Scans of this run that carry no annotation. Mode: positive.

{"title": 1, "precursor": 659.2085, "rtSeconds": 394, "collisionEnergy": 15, "moz": [109.1007, 109.1041, 121.0292, 139.0422, 149.0234, 150.0266, 193.0488, 194.0553, 237.0767, 257.1176, 301.1408, 341.0649, 342.0681, 385.0805, 385.0922, 479.1892, 533.1048, 659.2045], "intensity": [5.8, 5.7, 17.6, 4.6, 100.0, 11.0, 64.3, 8.1, 5.6, 3.7, 4.8, 24.0, 5.9, 3.6, 17.0, 5.4, 9.5, 48.9]}

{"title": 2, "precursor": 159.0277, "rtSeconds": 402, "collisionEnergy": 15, "moz": [100.0764, 114.0370, 115.0567, 132.0713, 132.0793, 147.0711], "intensity": [66.7, 53.3, 100.0, 73.3, 50.0, 53.0]}

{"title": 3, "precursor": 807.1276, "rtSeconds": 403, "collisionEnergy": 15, "moz": [124.9977, 125.0011, 184.0732, 185.0710, 185.0790, 301.1385, 807.1285], "intensity": [2.0, 4.1, 100.0, 2.5, 2.3, 3.0, 23.8]}

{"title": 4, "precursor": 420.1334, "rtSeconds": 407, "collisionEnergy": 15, "moz": [163.9777, 163.9823, 164.9871, 171.1148, 179.9759, 181.9728, 207.9691, 208.0272, 208.0338, 208.1720, 223.0519, 224.0589, 267.0426, 268.0541, 317.0690, 333.0677, 334.0652, 335.0633], "intensity": [7.9, 7.9, 6.5, 5.5, 7.4, 7.1, 19.9, 6.1, 5.0, 5.4, 45.3, 5.5, 15.1, 7.6, 5.4, 100.0, 10.3, 12.5]}

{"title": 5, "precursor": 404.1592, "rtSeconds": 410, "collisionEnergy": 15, "moz": [148.0078, 149.0150, 164.0018, 165.0056, 165.0109, 175.0719, 176.0794, 191.9951, 192.0556, 193.0579, 207.0804, 301.0987, 317.0867, 317.0935, 318.0920, 318.0999, 319.0885, 404.1622], "intensity": [35.0, 14.1, 47.4, 15.8, 16.7, 6.7, 9.4, 44.8, 37.7, 8.9, 87.3, 19.8, 61.8, 100.0, 14.6, 18.6, 11.8, 17.7]}

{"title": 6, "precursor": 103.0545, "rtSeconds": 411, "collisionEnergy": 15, "moz": [103.0532], "intensity": [100.0]}

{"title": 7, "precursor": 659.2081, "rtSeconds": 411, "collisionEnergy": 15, "moz": [109.1008, 121.0291, 149.0232, 150.0275, 193.0501, 194.0537, 237.0778, 257.1183, 301.1418, 325.0713, 341.0642, 385.0880, 493.1756, 493.1919, 542.2476, 543.2521, 641.1901, 659.2103], "intensity": [12.4, 27.9, 93.8, 15.1, 92.7, 5.4, 8.4, 7.0, 11.6, 6.5, 45.9, 28.8, 5.6, 5.8, 51.7, 5.5, 7.4, 100.0]}

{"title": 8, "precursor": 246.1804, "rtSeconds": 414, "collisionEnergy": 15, "moz": [100.0770, 108.0455, 112.1100, 117.1021, 118.0872, 118.1056, 122.0685, 123.0788, 130.1414, 136.0608, 169.0959, 173.1124, 175.0901, 183.1526, 189.1268, 192.9856, 201.1590, 246.1818], "intensity": [76.3, 5.2, 7.3, 100.0, 4.8, 8.0, 5.2, 14.9, 5.6, 4.8, 8.8, 4.8, 4.7, 6.0, 6.2, 6.9, 15.3, 14.0]}

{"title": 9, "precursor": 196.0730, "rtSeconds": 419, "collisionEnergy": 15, "moz": [134.0272, 134.0567, 135.0912, 137.1074, 144.0803, 149.0713, 152.0349, 152.0837, 154.0593, 154.0831, 165.1138, 166.0655, 166.1609, 167.0342, 181.0516, 181.1692, 196.0713], "intensity": [6.8, 5.1, 5.8, 4.9, 4.9, 4.6, 9.7, 3.6, 4.4, 4.1, 3.4, 8.3, 4.9, 3.6, 5.0, 6.8, 100.0]}

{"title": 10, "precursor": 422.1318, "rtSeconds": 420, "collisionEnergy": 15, "moz": [124.0758, 130.0870, 147.0881, 165.9807, 207.9653, 209.9647, 210.0269, 210.9664, 211.9679, 213.1244, 225.0510, 227.0484, 242.1638, 334.0693, 334.0757, 335.0562, 335.0660, 422.1291], "intensity": [11.0, 9.6, 11.8, 15.5, 23.0, 16.5, 30.8, 10.1, 11.0, 9.3, 38.7, 11.8, 10.1, 38.6, 14.0, 22.9, 100.0, 16.2]}

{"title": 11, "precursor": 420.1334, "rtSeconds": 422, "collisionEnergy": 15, "moz": [163.9773, 163.9834, 179.9749, 207.9704, 208.0304, 223.0536, 267.0428, 287.0633, 317.0700, 333.0660, 334.0529, 334.0633, 334.0708, 335.0573, 335.0638, 420.1286, 420.1375], "intensity": [3.8, 3.5, 5.0, 15.1, 7.9, 27.1, 8.4, 2.8, 6.6, 100.0, 2.1, 5.5, 10.2, 4.0, 9.7, 6.0, 6.0]}

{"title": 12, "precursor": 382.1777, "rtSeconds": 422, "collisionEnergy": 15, "moz": [125.0172, 126.0247, 127.0320, 149.0234, 157.0660, 170.0748, 185.0976, 186.1005, 187.0942, 193.0500], "intensity": [6.9, 29.2, 5.3, 4.8, 2.7, 2.5, 100.0, 10.6, 4.0, 2.8]}

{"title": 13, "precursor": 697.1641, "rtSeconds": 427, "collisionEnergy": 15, "moz": [112.8960, 125.0042, 168.0301, 176.0660, 249.1413, 259.1573, 294.2402, 326.1471, 339.1934, 464.2782, 490.2618, 515.2253, 599.1207, 629.1902, 637.1920, 659.1297, 659.8435, 697.1634], "intensity": [3.4, 4.9, 5.1, 5.7, 4.9, 4.0, 4.4, 3.1, 3.3, 3.9, 3.2, 3.2, 3.1, 3.2, 3.5, 3.7, 4.6, 100.0]}

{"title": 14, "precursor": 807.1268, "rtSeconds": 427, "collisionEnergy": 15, "moz": [125.0023, 184.0735, 193.0491, 220.0344, 233.0863, 277.7081, 297.1577, 354.0606, 511.6662, 542.3167, 551.3087, 573.0629, 589.0635, 631.9294, 661.3005, 773.3761, 807.1242, 807.1389], "intensity": [1.7, 45.6, 1.9, 1.7, 1.9, 2.0, 1.5, 1.5, 1.8, 1.5, 1.7, 1.6, 1.9, 1.9, 1.5, 2.6, 100.0, 34.5]}

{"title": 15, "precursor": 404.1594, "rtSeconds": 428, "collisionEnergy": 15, "moz": [148.0066, 149.0126, 164.0017, 165.0085, 175.0740, 176.0819, 191.9959, 192.0567, 207.0795, 208.0831, 252.0800, 271.0854, 301.0970, 317.0918, 318.0953, 319.0891, 404.1575, 404.1649], "intensity": [23.5, 5.0, 23.3, 15.6, 3.2, 3.3, 24.4, 15.9, 28.3, 3.2, 2.1, 8.9, 23.7, 100.0, 16.4, 6.4, 2.4, 3.1]}

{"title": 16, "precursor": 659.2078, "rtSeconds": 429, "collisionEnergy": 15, "moz": [109.1015, 121.0288, 149.0235, 150.0253, 193.0494, 237.0766, 297.0394, 301.1378, 301.1449, 341.0598, 341.0685, 385.0822, 385.0916, 386.0956, 491.2605, 533.1045, 533.1142, 659.2021], "intensity": [7.9, 17.7, 100.0, 5.3, 50.3, 29.7, 3.5, 5.1, 7.2, 11.6, 13.8, 9.8, 10.0, 4.0, 3.8, 6.5, 4.0, 36.5]}

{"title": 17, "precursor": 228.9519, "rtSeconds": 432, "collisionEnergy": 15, "moz": [106.0400, 112.1133, 117.0729, 122.0696, 125.0713, 127.0307, 144.1334, 146.0334, 148.0890, 152.0410, 153.0202, 158.0766, 172.9754, 174.1288, 184.1526, 190.0280], "intensity": [52.5, 80.0, 56.7, 40.0, 35.0, 56.6, 67.5, 100.0, 37.5, 75.0, 90.0, 42.5, 37.5, 67.5, 77.3, 90.0]}

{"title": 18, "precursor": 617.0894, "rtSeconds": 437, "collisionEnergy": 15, "moz": [121.0295, 149.0226, 193.0488, 193.0533, 313.0745, 315.1389, 341.0602, 345.0045, 361.1016, 370.1374, 385.0905, 387.2363, 418.7430, 429.1192, 456.2771, 466.9786, 577.1120, 577.1334], "intensity": [17.7, 100.0, 29.0, 14.8, 7.9, 7.2, 9.4, 16.3, 8.6, 7.2, 9.7, 11.7, 9.1, 13.5, 9.8, 7.7, 11.2, 30.1]}

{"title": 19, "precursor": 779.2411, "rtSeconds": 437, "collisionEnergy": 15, "moz": [133.0575, 184.0730, 185.0794, 207.0615, 268.9046, 385.0087, 385.0942, 414.2316, 437.2308, 455.9458, 464.3894, 513.2298, 572.2443, 597.4832, 662.0686, 687.9369, 729.7695, 779.2430], "intensity": [8.7, 100.0, 11.9, 7.5, 6.4, 6.4, 6.0, 9.6, 9.8, 6.0, 8.1, 8.8, 5.8, 8.2, 5.8, 5.6, 6.0, 77.8]}

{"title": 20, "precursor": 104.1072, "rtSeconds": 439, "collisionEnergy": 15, "moz": [104.1079], "intensity": [100.0]}

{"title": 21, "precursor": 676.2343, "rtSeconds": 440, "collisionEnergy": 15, "moz": [109.1020, 121.0283, 149.0229, 150.0267, 193.0487, 257.1186, 301.1400, 301.1473, 302.1441, 341.0630, 342.0672, 385.0891, 386.0894, 493.1790, 534.1082, 641.1962, 659.2067, 660.2122], "intensity": [13.7, 16.5, 100.0, 10.5, 75.7, 17.6, 22.2, 12.8, 8.7, 37.3, 10.7, 39.1, 13.3, 16.0, 9.6, 11.0, 83.0, 36.2]}

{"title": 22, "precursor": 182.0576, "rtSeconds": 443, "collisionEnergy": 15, "moz": [109.0771, 110.0720, 112.0762, 124.0226, 126.0680, 137.0686, 137.0859, 137.1104, 138.0570, 140.0537, 158.9382, 159.9495, 165.1398, 182.0585], "intensity": [39.1, 50.0, 44.7, 34.8, 34.8, 32.6, 37.0, 34.8, 65.2, 100.0, 39.1, 41.3, 43.5, 56.5]}

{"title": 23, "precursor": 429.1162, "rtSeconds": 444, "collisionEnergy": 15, "moz": [121.0243, 121.0297, 149.0238, 150.0260, 193.0491, 194.0515, 225.0520, 237.0725, 237.0791, 238.0790, 269.0402, 297.0367, 313.0671, 341.0651, 342.0642, 385.0914, 386.0941, 429.1159], "intensity": [3.6, 14.3, 100.0, 8.6, 82.2, 7.6, 6.6, 17.6, 6.4, 5.2, 2.4, 2.9, 6.7, 30.9, 5.7, 60.9, 7.0, 40.6]}

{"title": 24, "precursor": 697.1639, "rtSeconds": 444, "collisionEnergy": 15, "moz": [136.0633, 150.0274, 152.0127, 184.0695, 193.0462, 208.0107, 294.7847, 349.1504, 410.2249, 428.8229, 490.4980, 501.1760, 520.9399, 554.3237, 583.4394, 584.3309, 626.1569, 697.1644], "intensity": [25.1, 16.1, 18.1, 18.1, 15.9, 16.8, 17.4, 16.1, 20.6, 30.3, 15.5, 20.0, 17.4, 16.1, 17.4, 20.0, 16.8, 100.0]}

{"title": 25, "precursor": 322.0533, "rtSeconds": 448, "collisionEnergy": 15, "moz": [118.0860, 124.0968, 130.0685, 160.0825, 163.1071, 168.0652, 179.1228, 185.0969, 190.0092, 190.0201, 207.1464, 209.0540, 234.8300, 249.0654, 249.9919, 263.2693, 307.1437, 322.0544], "intensity": [55.6, 39.1, 40.3, 37.9, 34.3, 28.4, 33.2, 27.2, 52.1, 39.1, 50.9, 40.3, 59.2, 40.3, 42.6, 28.4, 32.0, 100.0]}

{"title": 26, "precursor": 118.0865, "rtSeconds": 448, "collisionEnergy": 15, "moz": [103.0516, 110.8034, 118.0860], "intensity": [1.9, 3.1, 100.0]}

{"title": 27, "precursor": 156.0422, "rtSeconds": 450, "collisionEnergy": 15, "moz": [107.0189, 109.0607, 111.1125, 112.0528, 115.9588, 117.1538, 129.9141, 130.0638, 135.9027, 140.0499, 142.0606, 143.0544, 143.1897, 146.8936, 149.8219, 149.8445, 151.8802, 156.0436], "intensity": [32.6, 63.3, 77.5, 65.3, 55.1, 40.8, 32.1, 65.3, 75.5, 36.7, 100.0, 36.7, 57.1, 53.1, 42.7, 59.2, 38.8, 81.6]}

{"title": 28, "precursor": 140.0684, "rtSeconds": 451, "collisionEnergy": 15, "moz": [113.0417, 115.0551, 140.0693], "intensity": [32.1, 31.4, 100.0]}

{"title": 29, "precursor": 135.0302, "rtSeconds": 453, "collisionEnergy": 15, "moz": [110.0332, 110.0375, 119.0347, 119.0388, 120.0307, 120.0369], "intensity": [52.1, 72.1, 100.0, 49.9, 80.1, 79.6]}

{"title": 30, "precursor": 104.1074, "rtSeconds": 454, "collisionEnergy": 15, "moz": [100.2551, 102.1221, 102.3270, 104.1075], "intensity": [2.9, 5.1, 3.7, 100.0]}

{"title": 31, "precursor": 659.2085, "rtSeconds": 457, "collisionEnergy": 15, "moz": [109.1001, 109.1040, 121.0285, 122.0312, 122.0359, 139.0404, 149.0231, 193.0483, 207.0646, 212.8492, 301.1425, 313.2692, 341.0677, 379.0453, 386.0864, 533.1031, 535.1187, 659.1995], "intensity": [9.3, 4.7, 11.5, 5.1, 5.1, 5.4, 92.1, 100.0, 6.5, 9.8, 18.5, 4.7, 27.4, 4.7, 5.7, 9.2, 5.9, 41.4]}

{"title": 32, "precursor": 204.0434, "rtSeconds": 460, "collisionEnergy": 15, "moz": [101.0171, 103.0127, 104.0170, 120.0802, 121.0072, 135.0441, 147.0225, 155.0797, 163.0354, 163.0406, 177.1149, 192.1368], "intensity": [100.0, 5.4, 2.1, 2.0, 2.1, 2.9, 2.2, 2.1, 6.0, 3.2, 2.5, 2.8]}

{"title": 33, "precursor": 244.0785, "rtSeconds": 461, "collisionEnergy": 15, "moz": [100.0739, 104.1058, 117.1018, 119.0844, 124.0092, 128.0697, 134.0947, 172.0874, 189.0364, 206.0940, 226.0714, 228.0736, 231.1558, 231.1768], "intensity": [82.8, 100.0, 57.0, 21.4, 32.2, 32.3, 39.7, 32.3, 17.2, 22.6, 15.1, 23.7, 16.1, 21.5]}

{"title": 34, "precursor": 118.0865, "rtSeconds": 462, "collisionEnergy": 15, "moz": [101.0634, 104.8857, 105.0408, 109.8640, 113.9046, 118.0870], "intensity": [6.2, 9.7, 7.0, 7.8, 5.2, 100.0]}

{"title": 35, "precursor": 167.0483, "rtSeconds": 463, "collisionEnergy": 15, "moz": [108.0139, 108.9994, 109.0384, 111.0582, 115.0532, 121.0754, 125.0309, 125.0740, 126.0230, 126.0502, 128.0179, 136.0161, 137.1066, 137.8374, 142.9946, 150.0172, 150.8348, 167.0501], "intensity": [27.2, 43.6, 25.9, 15.2, 27.2, 37.0, 19.2, 57.6, 100.0, 20.7, 17.2, 17.4, 15.2, 16.3, 25.0, 25.0, 22.8, 31.5]}

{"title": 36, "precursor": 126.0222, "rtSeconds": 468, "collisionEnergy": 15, "moz": [100.2955], "intensity": [100.0]}

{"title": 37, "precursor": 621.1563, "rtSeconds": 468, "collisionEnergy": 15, "moz": [121.0288, 149.0233, 150.0270, 193.0488, 237.0680, 237.0766, 238.0853, 325.0713, 341.0640, 385.0898, 411.1035, 429.1139, 430.1233, 577.1279, 577.1372, 578.1378, 594.8311, 621.1581], "intensity": [18.2, 100.0, 7.6, 87.6, 6.6, 7.5, 3.8, 5.0, 23.3, 17.3, 5.7, 4.7, 4.3, 32.2, 26.2, 7.1, 6.5, 89.0]}

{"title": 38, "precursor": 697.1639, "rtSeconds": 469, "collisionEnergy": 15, "moz": [167.0797, 216.9442, 227.9484, 242.9606, 265.9819, 274.1202, 311.2920, 338.0974, 356.8168, 364.1140, 435.9949, 458.0579, 468.3633, 488.0197, 497.7533, 625.1620, 697.1577, 697.1711], "intensity": [16.5, 19.6, 19.0, 21.5, 19.0, 27.2, 33.3, 18.4, 22.8, 18.4, 18.4, 17.1, 17.1, 19.6, 17.7, 16.5, 29.5, 100.0]}

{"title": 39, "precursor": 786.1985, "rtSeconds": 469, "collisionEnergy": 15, "moz": [121.0277, 149.0238, 150.0276, 160.9037, 184.0740, 193.0490, 194.0497, 194.0569, 341.0638, 342.0653, 385.0818, 385.0937, 386.0916, 769.1719, 770.1772, 770.1989, 771.1747, 772.1827], "intensity": [7.4, 39.0, 3.8, 2.2, 19.0, 100.0, 5.8, 6.7, 7.6, 2.2, 3.0, 6.2, 2.1, 69.4, 35.5, 4.7, 9.8, 2.6]}

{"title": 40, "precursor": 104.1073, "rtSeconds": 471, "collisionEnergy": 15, "moz": [104.1073], "intensity": [100.0]}

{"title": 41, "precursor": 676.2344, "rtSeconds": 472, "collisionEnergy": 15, "moz": [109.1019, 121.0276, 149.0237, 150.0278, 193.0492, 257.1161, 301.1422, 341.0586, 341.0674, 342.0697, 385.0900, 386.0917, 533.1022, 659.2068, 659.2233, 660.2046, 660.2151, 661.2126], "intensity": [16.0, 12.6, 100.0, 13.6, 80.0, 14.6, 31.1, 10.8, 28.1, 7.2, 49.1, 9.2, 7.3, 69.6, 17.3, 26.4, 14.4, 6.4]}

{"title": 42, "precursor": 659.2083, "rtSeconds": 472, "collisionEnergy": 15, "moz": [107.0834, 109.1027, 121.0285, 122.0316, 149.0229, 150.0264, 176.8753, 193.0497, 194.0493, 239.1034, 257.1132, 297.0431, 301.1446, 341.0665, 385.0881, 385.0977, 533.1052, 659.2117], "intensity": [4.8, 8.2, 20.1, 3.6, 100.0, 8.9, 4.1, 69.0, 4.3, 3.4, 4.7, 5.9, 8.3, 18.5, 6.2, 4.6, 5.2, 64.2]}

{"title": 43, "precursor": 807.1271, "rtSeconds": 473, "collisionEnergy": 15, "moz": [112.8934, 124.9969, 166.0645, 184.0728, 185.0731, 185.0785, 237.0762, 374.0310, 438.9188, 446.1245, 503.0129, 529.1828, 612.8678, 625.5117, 731.1269, 761.8469, 807.1164, 807.1376], "intensity": [2.6, 2.6, 3.5, 100.0, 5.1, 5.2, 2.8, 3.2, 4.5, 2.8, 3.6, 4.6, 3.1, 3.4, 3.9, 3.8, 8.5, 18.0]}

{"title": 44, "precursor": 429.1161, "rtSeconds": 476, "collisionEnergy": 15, "moz": [121.0288, 139.0387, 149.0231, 150.0269, 193.0491, 194.0518, 219.0639, 225.0538, 237.0754, 269.0390, 281.0972, 313.0641, 313.0770, 341.0650, 342.0683, 385.0883, 386.0935, 429.1145], "intensity": [18.5, 3.5, 100.0, 11.4, 91.4, 5.2, 3.8, 3.4, 36.3, 3.0, 3.5, 6.0, 4.6, 35.8, 14.0, 58.6, 10.1, 50.5]}

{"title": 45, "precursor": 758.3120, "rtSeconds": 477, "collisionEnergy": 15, "moz": [147.0647, 149.0240, 184.0736, 193.0483, 207.0316, 221.0849, 257.1151, 281.0465, 281.0529, 282.0516, 283.0522, 301.1438, 341.0169, 429.0855, 467.1662, 741.2717, 741.2869, 742.2818], "intensity": [20.3, 31.3, 100.0, 19.6, 18.0, 22.6, 19.8, 54.3, 49.4, 26.1, 13.3, 17.2, 45.1, 13.0, 23.0, 12.3, 32.9, 18.1]}

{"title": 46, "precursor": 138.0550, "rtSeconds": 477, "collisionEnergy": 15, "moz": [119.0366, 126.0204, 138.0557], "intensity": [3.1, 2.9, 100.0]}

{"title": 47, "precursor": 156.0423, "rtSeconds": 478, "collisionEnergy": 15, "moz": [112.1144, 126.0927, 141.1372], "intensity": [100.0, 53.9, 73.1]}

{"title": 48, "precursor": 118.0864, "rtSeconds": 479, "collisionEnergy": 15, "moz": [107.0066, 110.9026, 115.0774, 118.0863], "intensity": [4.4, 3.7, 3.5, 100.0]}

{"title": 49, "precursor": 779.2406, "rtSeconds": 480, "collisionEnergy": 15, "moz": [159.0140, 160.9021, 163.0398, 176.8750, 184.0727, 262.9466, 295.9651, 330.0020, 351.0405, 473.2229, 577.2429, 597.4735, 598.4990, 649.7798, 749.9191, 754.8120, 766.7564, 779.2373], "intensity": [6.8, 14.3, 13.4, 6.4, 100.0, 7.2, 7.6, 5.3, 5.3, 6.2, 7.6, 11.4, 5.4, 5.4, 7.3, 9.2, 6.2, 72.4]}

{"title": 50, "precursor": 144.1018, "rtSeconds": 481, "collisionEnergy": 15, "moz": [144.1020], "intensity": [100.0]}

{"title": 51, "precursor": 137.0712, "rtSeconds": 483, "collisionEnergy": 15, "moz": [100.0254, 101.1191, 106.0280, 108.8685, 110.0353, 116.9500, 117.0765, 119.0605, 120.8582, 126.1517, 131.9903, 133.0319, 137.0705], "intensity": [1.1, 1.0, 1.5, 1.2, 1.7, 1.2, 1.0, 2.6, 1.3, 2.2, 1.3, 1.2, 100.0]}

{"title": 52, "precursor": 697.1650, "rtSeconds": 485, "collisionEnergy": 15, "moz": [160.9033, 163.0407, 185.9573, 192.1230, 201.9388, 297.0344, 307.0943, 307.1322, 311.2999, 332.9564, 343.8186, 367.0032, 447.9111, 467.9338, 470.9210, 499.9305, 525.2043, 697.1661], "intensity": [8.7, 10.7, 16.0, 6.4, 9.8, 8.0, 6.6, 6.8, 9.4, 10.3, 9.1, 6.6, 6.6, 8.9, 8.2, 7.5, 6.6, 100.0]}

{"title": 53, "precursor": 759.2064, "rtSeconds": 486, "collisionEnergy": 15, "moz": [147.0662, 149.0240, 184.0728, 193.0480, 201.9321, 281.0513, 282.0514, 283.0486, 301.1424, 326.9640, 341.0153, 415.0333, 429.0873, 431.0819, 467.1686, 741.2888, 742.2810, 759.2067], "intensity": [28.4, 45.2, 88.3, 22.2, 14.9, 100.0, 34.9, 22.6, 18.4, 16.8, 46.8, 17.7, 16.5, 11.8, 27.7, 19.0, 23.2, 17.7]}

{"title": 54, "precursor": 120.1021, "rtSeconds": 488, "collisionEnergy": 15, "moz": [102.0918, 103.0927, 120.1008, 120.1044], "intensity": [100.0, 6.0, 16.3, 12.1]}

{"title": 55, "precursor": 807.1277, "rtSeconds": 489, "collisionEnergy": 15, "moz": [169.9859, 184.0744, 185.9593, 187.9549, 193.0476, 201.9333, 202.9378, 203.9315, 310.9732, 332.9506, 332.9604, 348.9273, 350.9266, 364.8957, 479.9421, 642.9159, 644.9173, 807.1305], "intensity": [6.7, 75.1, 38.1, 5.8, 5.4, 25.4, 5.8, 16.4, 5.7, 14.2, 11.1, 28.7, 14.2, 5.1, 5.8, 7.4, 6.6, 100.0]}

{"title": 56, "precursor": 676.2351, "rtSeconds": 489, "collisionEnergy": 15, "moz": [109.1005, 121.0273, 149.0234, 193.0495, 201.9341, 203.9311, 257.1137, 301.1380, 301.1456, 341.0648, 385.0894, 386.0928, 493.1829, 533.1011, 641.2007, 659.2078, 660.2041, 660.2201], "intensity": [9.2, 11.1, 100.0, 71.3, 19.7, 8.0, 7.4, 10.0, 15.2, 35.9, 41.7, 8.7, 9.2, 13.2, 11.8, 97.5, 14.1, 22.4]}

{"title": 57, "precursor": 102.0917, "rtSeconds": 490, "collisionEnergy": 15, "moz": [102.0896], "intensity": [100.0]}

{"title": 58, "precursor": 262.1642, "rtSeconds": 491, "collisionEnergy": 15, "moz": [101.0982, 103.0412, 122.0694, 129.1678, 143.0193, 144.1008, 145.0488, 145.1076, 155.8767, 160.0592, 162.1124, 185.0793, 185.0839, 193.9162, 196.8052, 219.1207, 230.0172, 262.1609], "intensity": [10.2, 11.8, 10.2, 10.9, 11.5, 100.0, 27.2, 17.0, 9.9, 12.5, 41.0, 15.2, 12.6, 12.5, 24.6, 11.5, 16.7, 36.5]}

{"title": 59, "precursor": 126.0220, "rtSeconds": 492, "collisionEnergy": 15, "moz": [108.9936, 126.0202], "intensity": [18.1, 100.0]}

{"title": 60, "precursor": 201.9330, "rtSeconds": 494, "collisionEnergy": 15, "moz": [101.0154, 110.0630, 116.0553, 117.0571, 120.0554, 132.0818, 135.0328, 149.0066, 150.0600, 158.0632, 160.1104, 161.1167, 162.8551, 163.0872, 163.9671, 164.9660, 187.0883, 188.0859], "intensity": [13.7, 22.9, 8.8, 11.5, 18.5, 7.5, 8.6, 8.4, 7.5, 16.7, 8.4, 7.9, 14.1, 10.1, 100.0, 8.4, 12.3, 9.7]}

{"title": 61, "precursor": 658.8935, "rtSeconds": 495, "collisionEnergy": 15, "moz": [121.0273, 121.0306, 149.0237, 150.0251, 185.9565, 193.0499, 194.0536, 201.9327, 203.9327, 257.1183, 301.1409, 341.0630, 341.0709, 348.9257, 348.9343, 385.0881, 533.0980, 589.5359], "intensity": [9.7, 16.3, 100.0, 7.3, 7.6, 48.7, 8.3, 30.1, 6.3, 7.4, 6.7, 18.9, 8.3, 9.2, 6.7, 13.8, 9.1, 6.1]}

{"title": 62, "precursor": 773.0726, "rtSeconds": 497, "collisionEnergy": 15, "moz": [148.0042, 149.9997, 273.0178, 274.0209, 275.0144, 398.0307, 399.0325, 400.0273, 523.0455, 525.0381], "intensity": [100.0, 3.6, 62.1, 4.4, 3.8, 52.4, 5.6, 7.2, 20.0, 3.2]}

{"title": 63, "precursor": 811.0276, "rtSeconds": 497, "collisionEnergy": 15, "moz": [184.0759, 185.9592, 186.9644, 187.9570, 193.0481, 237.0765, 310.9727, 311.9770, 312.9655, 312.9774, 341.0646, 435.9857, 436.9819, 436.9911, 437.9821, 561.0081, 686.0160], "intensity": [3.6, 100.0, 2.2, 11.0, 5.2, 5.6, 60.2, 2.0, 5.1, 2.0, 2.8, 43.1, 3.4, 2.5, 7.2, 2.7, 4.6]}

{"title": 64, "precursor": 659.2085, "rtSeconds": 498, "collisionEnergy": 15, "moz": [109.1010, 121.0288, 149.0233, 150.0258, 185.9567, 193.0494, 194.0519, 201.9322, 203.9292, 332.9518, 341.0633, 348.9304, 364.9048, 366.8961, 385.0909, 495.9180, 659.2029, 659.2162], "intensity": [18.2, 16.0, 100.0, 8.8, 22.5, 68.4, 7.8, 50.4, 9.8, 10.9, 21.4, 15.8, 7.0, 4.7, 21.6, 8.8, 28.4, 28.8]}

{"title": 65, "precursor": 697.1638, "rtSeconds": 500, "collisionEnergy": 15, "moz": [149.0236, 177.0888, 185.9571, 193.0468, 201.9338, 203.9267, 204.2377, 355.1471, 444.8457, 480.9478, 530.1956, 533.9302, 571.1608, 614.2378, 637.8176, 652.3665, 665.1831, 697.1652], "intensity": [4.8, 6.6, 5.5, 4.9, 5.3, 3.6, 3.9, 2.4, 2.8, 2.7, 2.4, 3.0, 2.8, 2.6, 2.6, 3.0, 3.9, 100.0]}

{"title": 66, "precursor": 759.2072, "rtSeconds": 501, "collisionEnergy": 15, "moz": [109.1028, 147.0661, 149.0239, 184.0730, 193.0496, 221.0820, 257.1179, 266.9997, 281.0504, 282.0500, 282.0571, 283.0490, 301.1413, 341.0172, 342.0161, 741.2870, 742.2883, 759.2009], "intensity": [16.1, 23.9, 45.1, 99.2, 36.8, 23.8, 23.0, 15.4, 100.0, 36.2, 14.4, 21.0, 41.0, 36.2, 19.7, 39.9, 22.7, 16.3]}

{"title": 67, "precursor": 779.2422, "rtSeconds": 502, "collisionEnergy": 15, "moz": [184.0721, 201.9322, 348.9252, 367.8618, 478.3196, 479.9560, 496.2691, 504.4153, 557.1191, 616.2377, 654.8693, 664.9429, 729.0291, 738.6879, 762.3735, 772.4144, 779.2349, 779.2495], "intensity": [99.1, 21.2, 5.4, 4.9, 5.1, 4.6, 6.1, 4.9, 7.2, 5.9, 6.5, 4.6, 5.4, 4.7, 5.5, 4.7, 100.0, 78.5]}

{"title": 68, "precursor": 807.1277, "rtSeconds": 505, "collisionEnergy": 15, "moz": [184.0725, 185.9598, 201.9322, 203.9310, 301.1444, 310.9740, 332.9507, 332.9586, 348.9293, 348.9377, 350.9242, 435.9829, 495.9211, 511.9120, 560.2601, 610.6030, 807.1254, 807.1388], "intensity": [22.7, 31.8, 13.4, 3.9, 2.1, 10.6, 3.9, 2.6, 8.4, 2.1, 2.2, 9.5, 4.5, 2.4, 2.3, 2.2, 100.0, 36.5]}

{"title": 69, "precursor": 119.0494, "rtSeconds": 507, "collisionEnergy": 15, "moz": [102.0916, 104.0562, 117.0599], "intensity": [100.0, 12.2, 7.5]}

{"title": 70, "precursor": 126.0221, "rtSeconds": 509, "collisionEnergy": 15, "moz": [112.1096, 126.0215], "intensity": [100.0, 71.4]}

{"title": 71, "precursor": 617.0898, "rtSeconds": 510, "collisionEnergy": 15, "moz": [121.0271, 149.0211, 149.0263, 185.9576, 193.0487, 201.9347, 203.9299, 237.0739, 341.0613, 385.0893, 422.2936, 473.9313, 491.9019, 491.9170, 533.1057, 577.1205, 577.1473, 598.6994], "intensity": [23.5, 100.0, 61.8, 42.8, 77.0, 53.6, 16.5, 27.6, 17.3, 14.9, 15.2, 23.2, 21.2, 15.3, 19.3, 19.0, 31.4, 27.3]}

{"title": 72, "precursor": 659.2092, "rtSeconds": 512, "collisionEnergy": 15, "moz": [121.0292, 149.0231, 150.0270, 185.9612, 193.0488, 194.0567, 201.9330, 237.0752, 302.1478, 341.0615, 341.0717, 342.0672, 348.9342, 385.0891, 533.0978, 533.1093, 631.0643, 659.2061], "intensity": [25.3, 100.0, 8.7, 11.7, 61.6, 5.2, 29.0, 6.9, 5.8, 32.1, 6.3, 5.1, 7.0, 22.7, 5.6, 7.3, 4.8, 62.0]}

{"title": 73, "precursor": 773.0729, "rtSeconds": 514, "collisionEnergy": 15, "moz": [148.0041, 149.0060, 149.9995, 273.0176, 274.0209, 275.0143, 398.0317, 399.0307, 400.0287, 523.0449, 525.0416], "intensity": [100.0, 3.4, 4.1, 54.9, 2.9, 4.1, 44.4, 3.1, 5.7, 16.0, 2.4]}

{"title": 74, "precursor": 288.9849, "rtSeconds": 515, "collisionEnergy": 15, "moz": [100.0068, 109.0270, 118.0654, 119.0482, 120.0809, 120.9282, 128.0706, 156.1026, 163.9688, 164.9763, 165.9649, 180.1018, 181.9780, 192.0541], "intensity": [3.1, 2.2, 2.2, 2.3, 2.4, 4.5, 3.6, 2.5, 100.0, 2.4, 3.5, 2.4, 6.2, 2.6]}

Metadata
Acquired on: Waters SYNAPT G2-S
